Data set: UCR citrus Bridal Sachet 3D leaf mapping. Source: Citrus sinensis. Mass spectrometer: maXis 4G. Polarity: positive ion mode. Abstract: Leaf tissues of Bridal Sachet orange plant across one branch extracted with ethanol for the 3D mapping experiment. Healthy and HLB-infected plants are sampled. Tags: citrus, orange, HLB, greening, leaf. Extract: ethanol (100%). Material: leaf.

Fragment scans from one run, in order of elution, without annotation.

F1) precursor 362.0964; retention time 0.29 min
85.0259 309
97.0235 397
106.0541 227
127.0371 583
145.0470 990
150.0888 139
163.0565 634
182.0251 165
182.9920 139
189.0043 119
191.0380 247
203.0506 1000
209.0490 335
211.0060 180
213.0759 206
238.0526 155
250.0337 134
270.1091 134
272.0694 160
281.0689 191
296.0560 180
326.1143 201

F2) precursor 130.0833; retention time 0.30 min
84.0757 266
84.9567 35
85.0799 27
114.1163 19
130.0836 1000

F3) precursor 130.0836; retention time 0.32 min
84.0773 99
130.0845 1000

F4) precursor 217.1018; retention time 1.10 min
83.0798 105
88.9982 85
105.0263 81
128.0427 81
129.1011 97
130.9992 78
134.9989 85
147.0446 93
164.9855 101
168.9928 85
174.9740 105
188.0462 78
188.1259 136
190.0127 89
194.9382 89
197.0222 81
202.9587 81
203.0450 101
211.9531 97
213.9830 85
215.0402 81
217.1031 1000

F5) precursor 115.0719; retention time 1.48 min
97.0243 34
97.0608 249
97.9858 21
98.0633 79
115.0719 1000

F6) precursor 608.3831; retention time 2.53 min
85.0211 77
89.0549 270
99.0395 106
133.0990 80
207.0648 117
249.0724 80
265.1964 99
318.9308 80
368.0981 88
381.0988 77
493.7575 102
496.1180 106
514.1367 106
515.1889 99
531.2459 175
542.9705 99
545.0546 88
548.4532 99
591.3179 124
591.3621 941
605.2211 84
608.3906 1000

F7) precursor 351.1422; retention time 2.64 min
126.9970 185
130.9958 46
137.0534 69
145.0092 38
145.0241 48
170.9690 33
177.0528 38
178.0592 38
221.1291 62
247.1051 42
247.1303 642
248.0999 35
248.1293 161
265.1405 110
266.1355 48
270.0756 50
283.1572 54
296.0707 54
303.0844 37
307.0983 38
349.1286 38
351.1417 1000

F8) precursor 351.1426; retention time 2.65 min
126.9976 97
177.0488 45
207.0467 56
208.1223 48
219.0319 51
221.0250 46
247.1303 678
248.1328 64
265.1394 174
271.0595 281
318.0685 111
318.1941 112
320.1758 63
326.7133 52
327.0682 80
329.0652 45
329.1848 46
329.6911 58
340.1765 83
341.0706 99
345.1509 56
351.1431 1000

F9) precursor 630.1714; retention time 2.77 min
85.0229 92
129.0528 66
147.0646 116
153.0181 197
177.0533 79
178.0587 44
195.0290 45
303.0867 1000
304.0908 159
345.1019 46
359.0373 86
377.0565 203
395.0708 51
449.1467 272
450.1470 46
465.1404 213
476.1171 378
477.1276 66
483.1059 54
503.0905 47
611.2012 76
630.1725 357

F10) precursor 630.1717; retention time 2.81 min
85.0245 167
147.0632 173
251.0356 83
258.0522 145
286.0475 125
301.0712 700
302.0799 206
303.0853 1000
331.0981 127
341.0342 83
342.0294 77
345.1598 77
375.0352 86
377.0561 118
393.0499 215
449.1426 164
465.1343 171
475.1001 114
476.1175 112
478.1273 110
609.1965 145
611.2037 105

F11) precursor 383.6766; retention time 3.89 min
133.0802 137
141.9769 82
159.0370 90
192.0287 77
192.0764 103
196.0441 116
199.0335 86
261.0863 99
263.1027 77
307.0590 116
313.0886 52
313.1355 82
357.0309 112
358.1639 52
359.0627 189
360.6666 90
364.0987 77
368.6677 142
369.1685 167
374.6724 309
376.1725 52
383.6736 1000

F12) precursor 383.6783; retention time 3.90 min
107.0440 71
201.1266 102
224.0270 84
230.1050 178
245.1070 93
255.1049 84
292.0965 62
304.1289 111
348.1575 142
356.1643 129
361.1812 76
368.6774 89
369.6734 160
374.6728 191
376.6711 116
383.6773 1000
